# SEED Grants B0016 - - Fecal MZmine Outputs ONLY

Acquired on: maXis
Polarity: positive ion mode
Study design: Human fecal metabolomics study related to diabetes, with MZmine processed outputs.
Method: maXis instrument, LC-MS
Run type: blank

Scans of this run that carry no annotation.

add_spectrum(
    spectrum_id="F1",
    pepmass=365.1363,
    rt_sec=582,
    moz=np.array([365.1358,90.9764,158.9635,226.9500,300.8831,184.8887,243.0978]),
    RelativeIntensity=np.array([100,80,45,18,9,6,5])
)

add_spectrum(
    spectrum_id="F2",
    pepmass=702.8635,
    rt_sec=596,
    moz=np.array([226.9504,158.9634,365.1340,90.9760,362.9243,294.9421,430.9123,644.0140,216.9205,227.9563,388.8417]),
    RelativeIntensity=np.array([100,23,14,12,12,6,6,4,4,3,3])
)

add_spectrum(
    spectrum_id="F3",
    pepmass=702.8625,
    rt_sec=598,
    moz=np.array([226.9513,158.9637,365.1347,362.9258,90.9758,294.9375,430.9134,643.9976,228.9541,337.0983,216.9194,226.9102]),
    RelativeIntensity=np.array([100,26,19,9,6,5,5,4,4,4,4,3])
)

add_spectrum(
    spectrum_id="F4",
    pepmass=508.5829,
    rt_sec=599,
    moz=np.array([508.5814,506.5620,337.1048,218.9171]),
    RelativeIntensity=np.array([100,4,4,4])
)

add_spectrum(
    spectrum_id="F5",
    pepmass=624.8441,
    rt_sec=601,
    moz=np.array([622.0291,623.0333,540.0060,226.9518,558.0174,477.9887,216.9223,475.9915,393.9697,158.9641,413.9732,455.9920,218.9191,331.9533,415.9681,541.0106]),
    RelativeIntensity=np.array([100,15,11,4,4,4,2,2,2,2,2,2,1,1,1,1])
)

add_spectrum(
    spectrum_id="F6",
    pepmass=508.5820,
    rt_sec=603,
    moz=np.array([508.5820,337.1042,216.9214,142.9400]),
    RelativeIntensity=np.array([100,6,5,5])
)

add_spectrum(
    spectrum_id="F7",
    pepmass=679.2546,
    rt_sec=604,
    moz=np.array([365.1349,337.1045,366.1388,338.1090,226.9508,216.9238,367.1359,158.9632,365.0564,339.1090,265.9614]),
    RelativeIntensity=np.array([100,45,21,12,7,5,4,3,2,2,2])
)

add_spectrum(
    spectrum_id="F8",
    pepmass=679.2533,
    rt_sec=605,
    moz=np.array([365.1355,337.1040,366.1393,338.1066,226.9516,216.9199,158.9625,135.0031,365.0373,677.4406,367.1476,270.9681]),
    RelativeIntensity=np.array([100,48,30,9,9,5,5,4,3,3,2,2])
)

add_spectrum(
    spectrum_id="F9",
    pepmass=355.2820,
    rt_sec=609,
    moz=np.array([355.2832,90.9756,80.9478,158.9657]),
    RelativeIntensity=np.array([100,11,5,5])
)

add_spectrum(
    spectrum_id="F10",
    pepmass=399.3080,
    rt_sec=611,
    moz=np.array([399.3073,129.9870,337.1034,397.2939]),
    RelativeIntensity=np.array([100,11,6,3])
)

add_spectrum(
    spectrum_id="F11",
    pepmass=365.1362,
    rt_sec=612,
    moz=np.array([365.1379,90.9758,158.9644,226.9523,243.1002,184.8862]),
    RelativeIntensity=np.array([100,69,60,18,6,3])
)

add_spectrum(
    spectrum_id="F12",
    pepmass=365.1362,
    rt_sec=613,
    moz=np.array([365.1357,90.9764,158.9639,226.9508,243.1006,161.0231,105.0323]),
    RelativeIntensity=np.array([100,49,40,14,7,3,3])
)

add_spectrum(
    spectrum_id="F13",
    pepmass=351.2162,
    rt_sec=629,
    moz=np.array([351.2139,349.1989,90.9757,158.9636,216.9240,80.9478,333.2002]),
    RelativeIntensity=np.array([100,20,20,9,9,7,5])
)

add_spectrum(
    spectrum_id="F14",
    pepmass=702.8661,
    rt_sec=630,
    moz=np.array([226.9510,158.9631,362.9276,365.1340,90.9761,294.9374,430.9119,216.9255,227.9537,337.1087,161.0174,265.9615,644.0157,228.9563,129.9882]),
    RelativeIntensity=np.array([100,22,13,12,9,7,6,5,5,3,3,3,2,2,2])
)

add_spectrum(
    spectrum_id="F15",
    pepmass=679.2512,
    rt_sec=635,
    moz=np.array([365.1357,337.1045,366.1407,338.1071,158.9622,226.9507,216.9238,270.9790,135.0017,129.9862,367.1413,677.4409,265.9628,337.0213,339.1091,205.0810]),
    RelativeIntensity=np.array([100,55,18,14,7,7,5,4,3,3,2,2,2,2,2,2])
)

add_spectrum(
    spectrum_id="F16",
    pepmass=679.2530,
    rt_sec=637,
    moz=np.array([365.1357,337.1044,366.1387,338.1084,226.9510,216.9221,158.9663,367.1404,90.9772,270.9757,339.1101,200.9495,677.4578]),
    RelativeIntensity=np.array([100,61,24,12,10,8,5,4,3,3,3,3,2])
)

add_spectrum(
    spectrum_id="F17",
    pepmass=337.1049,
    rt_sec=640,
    moz=np.array([337.1043,335.1841,135.0039]),
    RelativeIntensity=np.array([100,10,5])
)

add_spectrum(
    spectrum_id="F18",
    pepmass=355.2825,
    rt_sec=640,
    moz=np.array([355.2814,90.9762,158.9649,80.9484,217.0801,216.9238,148.9411]),
    RelativeIntensity=np.array([100,13,6,6,3,3,3])
)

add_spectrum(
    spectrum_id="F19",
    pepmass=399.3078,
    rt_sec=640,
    moz=np.array([399.3082,129.9881,158.9645,135.0015,337.1058]),
    RelativeIntensity=np.array([100,10,3,3,2])
)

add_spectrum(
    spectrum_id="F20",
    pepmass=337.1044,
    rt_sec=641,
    moz=np.array([337.1055,335.1799,135.0046]),
    RelativeIntensity=np.array([100,12,3])
)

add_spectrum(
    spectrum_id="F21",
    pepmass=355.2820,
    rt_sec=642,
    moz=np.array([355.2821,90.9762,82.9435,158.9637,80.9469,149.0181,216.9219]),
    RelativeIntensity=np.array([100,13,5,5,4,4,4])
)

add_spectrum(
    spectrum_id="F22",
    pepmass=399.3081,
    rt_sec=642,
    moz=np.array([399.3086,129.9869,337.1053,90.9757,397.2945,135.0020,158.9626]),
    RelativeIntensity=np.array([100,16,6,4,4,3,3])
)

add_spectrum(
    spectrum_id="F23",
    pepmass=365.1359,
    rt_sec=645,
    moz=np.array([365.1358,90.9757,158.9634,226.9503,243.0972,105.0337,363.2118,163.0348,161.0176,129.9857]),
    RelativeIntensity=np.array([100,73,47,21,6,5,4,3,3,3])
)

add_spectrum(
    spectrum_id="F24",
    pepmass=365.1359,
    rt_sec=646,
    moz=np.array([90.9760,365.1358,158.9639,226.9509,243.1023,129.9848,105.0335]),
    RelativeIntensity=np.array([100,88,66,27,8,4,3])
)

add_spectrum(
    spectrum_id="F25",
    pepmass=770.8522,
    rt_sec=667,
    moz=np.array([226.9507,158.9633,362.9268,430.9141,294.9382,90.9754,265.9597,227.9544,768.0373,197.9757,216.9229,767.5123,768.2780,738.7565,498.8997,362.8789,226.9032,129.9880]),
    RelativeIntensity=np.array([100,20,20,13,6,5,5,4,3,3,3,2,2,2,2,2,2,2])
)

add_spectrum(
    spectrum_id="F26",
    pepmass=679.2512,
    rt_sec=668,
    moz=np.array([365.1357,337.1053,366.1390,338.1081,226.9499,270.9775,158.9621,200.9519,90.9766,367.1388,129.9897,135.0017,216.9195,337.0372,677.4700]),
    RelativeIntensity=np.array([100,44,19,12,7,5,4,3,3,2,2,2,2,1,1])
)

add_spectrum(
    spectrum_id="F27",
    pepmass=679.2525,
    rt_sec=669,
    moz=np.array([365.1354,337.1049,366.1396,226.9499,338.1060,158.9622,270.9790,216.9229,135.0029,367.1417,90.9757,200.9514,339.1082,129.9892,366.0912,337.0334,677.4866,677.4495]),
    RelativeIntensity=np.array([100,48,28,10,8,6,4,4,4,3,3,3,2,2,2,2,2,1])
)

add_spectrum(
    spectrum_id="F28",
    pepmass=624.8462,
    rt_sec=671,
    moz=np.array([622.0287,623.0323,226.9508,540.0059,216.9221,158.9644,477.9877,393.9700,558.0165,475.9941,218.9185,455.9893,415.9705,265.9573,331.9532,90.9751,129.9832,352.8937]),
    RelativeIntensity=np.array([100,18,12,10,7,7,3,3,3,3,2,2,2,2,2,2,2,1])
)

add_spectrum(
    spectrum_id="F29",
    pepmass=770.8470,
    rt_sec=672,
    moz=np.array([226.9508,362.9261,158.9633,430.9149,294.9382,265.9632,90.9752,363.9306,227.9532,296.9863,767.5257,768.0286,129.9865,216.9218,197.9716,226.9070,738.7699,767.7785]),
    RelativeIntensity=np.array([100,20,19,12,8,5,4,3,2,2,2,2,2,2,2,2,2,2])
)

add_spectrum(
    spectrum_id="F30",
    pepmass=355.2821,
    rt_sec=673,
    moz=np.array([355.2809,90.9760,158.9644,80.9477,353.2273]),
    RelativeIntensity=np.array([100,12,6,5,3])
)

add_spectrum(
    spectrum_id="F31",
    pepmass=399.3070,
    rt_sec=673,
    moz=np.array([399.3079,129.9870,90.9763,85.9981,397.3307,197.9727,226.9517]),
    RelativeIntensity=np.array([100,16,5,3,3,3,2])
)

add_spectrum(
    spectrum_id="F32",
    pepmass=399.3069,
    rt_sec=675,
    moz=np.array([399.3074,129.9880,90.9762,337.0970,397.3264]),
    RelativeIntensity=np.array([100,12,3,3,2])
)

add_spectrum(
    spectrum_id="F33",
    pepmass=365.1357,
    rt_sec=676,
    moz=np.array([365.1364,90.9763,158.9632,226.9517,243.0976,161.0173,105.0330,363.2145]),
    RelativeIntensity=np.array([100,82,61,19,5,4,4,3])
)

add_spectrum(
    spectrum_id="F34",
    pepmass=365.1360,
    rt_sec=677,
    moz=np.array([365.1351,90.9761,158.9633,226.9512,161.0191,243.0999,363.2062]),
    RelativeIntensity=np.array([100,67,49,20,5,4,3])
)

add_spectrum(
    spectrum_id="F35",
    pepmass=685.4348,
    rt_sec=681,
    moz=np.array([685.4371,226.9514,216.9236,158.9634,683.4256,270.9800,129.9878,90.9749]),
    RelativeIntensity=np.array([100,17,8,7,4,3,3,3])
)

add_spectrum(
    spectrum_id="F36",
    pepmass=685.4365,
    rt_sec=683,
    moz=np.array([685.4377,226.9519,216.9214,158.9621,683.4371,337.1001,129.9867]),
    RelativeIntensity=np.array([100,20,5,5,4,4,3])
)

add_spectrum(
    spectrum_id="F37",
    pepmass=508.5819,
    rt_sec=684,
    moz=np.array([508.5809,90.9760,129.9886,197.9787,226.9517,371.1640,216.9224,256.2957,337.1028,505.3356]),
    RelativeIntensity=np.array([100,6,5,4,3,3,3,3,3,3])
)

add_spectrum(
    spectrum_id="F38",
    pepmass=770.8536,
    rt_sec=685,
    moz=np.array([226.9509,362.9255,158.9637,430.9127,294.9384,265.9643,90.9772,129.9871,227.9545,768.5347,363.9219,216.9226,296.9932,135.0009,498.9025,767.7786,228.9554]),
    RelativeIntensity=np.array([100,24,19,14,8,5,5,3,3,2,2,2,2,2,2,1,1])
)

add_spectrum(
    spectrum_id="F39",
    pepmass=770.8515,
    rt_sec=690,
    moz=np.array([226.9509,362.9279,158.9624,430.9088,294.9412,90.9759,265.9625,227.9547,431.9156,363.9281,498.9005,768.2832,692.7949]),
    RelativeIntensity=np.array([100,23,14,12,9,6,6,4,3,3,3,2,2])
)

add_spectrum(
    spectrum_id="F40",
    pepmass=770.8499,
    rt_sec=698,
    moz=np.array([226.9504,362.9253,158.9630,430.9146,294.9390,90.9754,227.9542,129.9877,265.9624,767.7961,768.0331,498.9036,134.9991,362.8501,767.5346,243.9413,228.9558,296.9903]),
    RelativeIntensity=np.array([100,25,14,14,6,5,5,3,3,2,2,2,2,2,2,2,2,2])
)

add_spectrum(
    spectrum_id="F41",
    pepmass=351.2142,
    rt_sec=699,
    moz=np.array([351.2139,349.1961,90.9756,80.9464,333.2011]),
    RelativeIntensity=np.array([100,23,17,9,7])
)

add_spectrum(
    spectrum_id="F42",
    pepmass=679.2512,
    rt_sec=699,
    moz=np.array([365.1354,337.1040,366.1402,226.9512,338.1104,158.9648,270.9798,135.0016,367.1379,129.9883,90.9759,265.9568,243.1027,339.1151,677.4487,676.9633,200.9496,365.0651]),
    RelativeIntensity=np.array([100,51,20,10,8,6,5,4,4,3,3,2,2,2,1,1,1,1])
)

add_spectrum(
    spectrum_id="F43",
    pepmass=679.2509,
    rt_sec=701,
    moz=np.array([365.1352,337.1032,366.1372,226.9511,338.1080,270.9788,158.9632,135.0017,367.1413,265.9601,129.9894,205.0844,339.1041,90.9788,216.9219]),
    RelativeIntensity=np.array([100,46,23,11,9,4,4,3,2,2,2,2,1,1,1])
)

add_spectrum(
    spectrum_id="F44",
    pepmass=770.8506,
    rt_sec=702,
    moz=np.array([226.9505,362.9255,158.9632,430.9130,265.9626,294.9381,90.9759,498.9006,767.8039,228.9537,227.9504,296.9928,768.0164,363.9284,768.5320,120.9886,129.9852,768.0912]),
    RelativeIntensity=np.array([100,23,18,10,7,6,5,3,2,2,2,2,2,2,2,2,2,2])
)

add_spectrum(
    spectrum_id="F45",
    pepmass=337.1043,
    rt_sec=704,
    moz=np.array([337.1046,335.1819,135.0035]),
    RelativeIntensity=np.array([100,14,4])
)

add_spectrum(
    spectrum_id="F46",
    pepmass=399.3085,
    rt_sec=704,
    moz=np.array([399.3080,129.9862,90.9744,397.2918,379.3084,197.9721]),
    RelativeIntensity=np.array([100,13,7,4,3,2])
)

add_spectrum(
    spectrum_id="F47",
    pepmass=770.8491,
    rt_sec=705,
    moz=np.array([226.9512,362.9267,158.9633,430.9120,294.9393,90.9759,227.9541,265.9598,767.7862,768.2861,363.9306,228.9532,498.9020]),
    RelativeIntensity=np.array([100,23,15,12,9,7,3,3,3,2,2,1,1])
)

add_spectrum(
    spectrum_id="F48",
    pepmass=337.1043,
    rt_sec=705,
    moz=np.array([337.1044,335.1823,135.0007]),
    RelativeIntensity=np.array([100,10,5])
)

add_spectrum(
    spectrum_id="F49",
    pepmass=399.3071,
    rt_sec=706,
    moz=np.array([399.3077,129.9875,90.9768,158.9629]),
    RelativeIntensity=np.array([100,17,3,2])
)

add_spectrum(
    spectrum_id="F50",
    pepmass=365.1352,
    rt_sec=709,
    moz=np.array([365.1351,90.9761,158.9636,226.9512,243.0972,105.0329,161.0181,363.1850,163.0757]),
    RelativeIntensity=np.array([100,97,72,21,7,4,3,3,3])
)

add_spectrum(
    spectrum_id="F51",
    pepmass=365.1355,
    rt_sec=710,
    moz=np.array([365.1357,90.9759,158.9633,226.9500,243.0986,363.2168,129.9872,161.0195,105.0304]),
    RelativeIntensity=np.array([100,92,56,27,10,4,3,3,3])
)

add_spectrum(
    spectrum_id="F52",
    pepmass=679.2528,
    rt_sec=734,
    moz=np.array([365.1365,337.1047,366.1383,338.1075,350.8910,367.1428,300.9127,339.1104,430.8742,226.9510]),
    RelativeIntensity=np.array([100,48,17,13,3,2,2,1,1,1])
)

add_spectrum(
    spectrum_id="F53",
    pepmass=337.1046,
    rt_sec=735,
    moz=np.array([337.1041,250.9352,232.9285,158.9268,214.9164,194.9485,222.9416,176.9393,84.9582,186.9182,215.0223,204.9275,254.9274,268.9463,335.1837,102.9707,278.9062,288.9111]),
    RelativeIntensity=np.array([100,21,18,12,10,10,10,7,6,5,5,5,5,4,3,3,3,3])
)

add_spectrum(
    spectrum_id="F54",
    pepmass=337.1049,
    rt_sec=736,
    moz=np.array([337.1041,250.9379,84.9589,194.9501,232.9260,214.9155,158.9288,176.9374,222.9442,204.9307,335.1832,186.9224,102.9707,174.9011,268.9486,170.9283,140.9164,215.0217]),
    RelativeIntensity=np.array([100,52,26,22,22,20,20,19,15,10,9,8,7,6,6,6,5,5])
)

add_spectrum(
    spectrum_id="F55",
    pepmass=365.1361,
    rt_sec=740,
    moz=np.array([365.1353,250.9398,84.9596,158.9301,316.8928,232.9273,194.9495,325.8670,356.8817,214.9151,270.9260,304.8798,204.9314,298.8778,363.2164,254.9295,303.8886,268.9501]),
    RelativeIntensity=np.array([100,14,9,9,8,7,6,5,5,5,5,5,5,5,4,4,4,4])
)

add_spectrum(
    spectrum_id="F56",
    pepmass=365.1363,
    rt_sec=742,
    moz=np.array([365.1364,250.9411,316.8955,232.9274,363.2146,340.9062,84.9591,312.9124,288.9019,243.0961,339.9103,282.9084]),
    RelativeIntensity=np.array([100,14,9,9,8,7,6,6,6,6,5,5])
)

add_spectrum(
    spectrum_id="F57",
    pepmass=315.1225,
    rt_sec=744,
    moz=np.array([149.0593,105.0330,192.9097,174.8995,150.0621,84.9591,210.9207,250.9405,158.9281,232.9294,176.9392,214.9176,266.9131,238.9148,248.8989,106.0352,156.8885,284.9194]),
    RelativeIntensity=np.array([100,38,11,8,8,7,6,6,5,4,3,3,3,3,3,3,2,2])
)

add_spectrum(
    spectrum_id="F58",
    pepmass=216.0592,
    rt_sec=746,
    moz=np.array([105.0334,197.0106,179.0000,198.9977,160.9923,176.9356,130.9331,158.9286,95.0491,174.9829,194.9479,77.0386,202.9626,155.9877,174.0022,149.0095,150.9801,200.9472]),
    RelativeIntensity=np.array([100,66,41,31,23,22,21,21,18,17,15,10,8,8,7,7,7,6])
)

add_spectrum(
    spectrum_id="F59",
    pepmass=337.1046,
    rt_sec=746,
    moz=np.array([337.1047,250.9388,294.9194,312.9311,276.9066,258.9644,158.9277,232.9294,215.0217,335.1887,214.9171,276.9478,176.9375,186.9226,197.0073,295.9185,222.9446,314.9269]),
    RelativeIntensity=np.array([100,17,15,14,11,10,9,9,5,5,5,5,5,4,4,4,3,3])
)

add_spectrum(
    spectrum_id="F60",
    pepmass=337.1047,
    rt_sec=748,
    moz=np.array([337.1041,294.9162,312.9293,258.9608,250.9385,232.9277,215.0215,276.9068,222.9451,158.9240,276.9725,296.9186,335.1784,176.9379,198.9957,313.9310,84.9598,214.9170]),
    RelativeIntensity=np.array([100,16,14,13,12,9,6,6,5,5,4,4,4,4,4,4,4,4])
)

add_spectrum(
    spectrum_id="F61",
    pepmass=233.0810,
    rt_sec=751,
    moz=np.array([215.0255,84.9608,197.0140,105.0360,216.9454,198.9298,179.0058,158.9297,194.9503,226.9704,204.9503,208.9296,203.9380,170.9755,186.9393,230.9335,233.0817,168.9260]),
    RelativeIntensity=np.array([100,58,57,56,48,44,37,31,31,26,23,20,20,20,20,19,18,18])
)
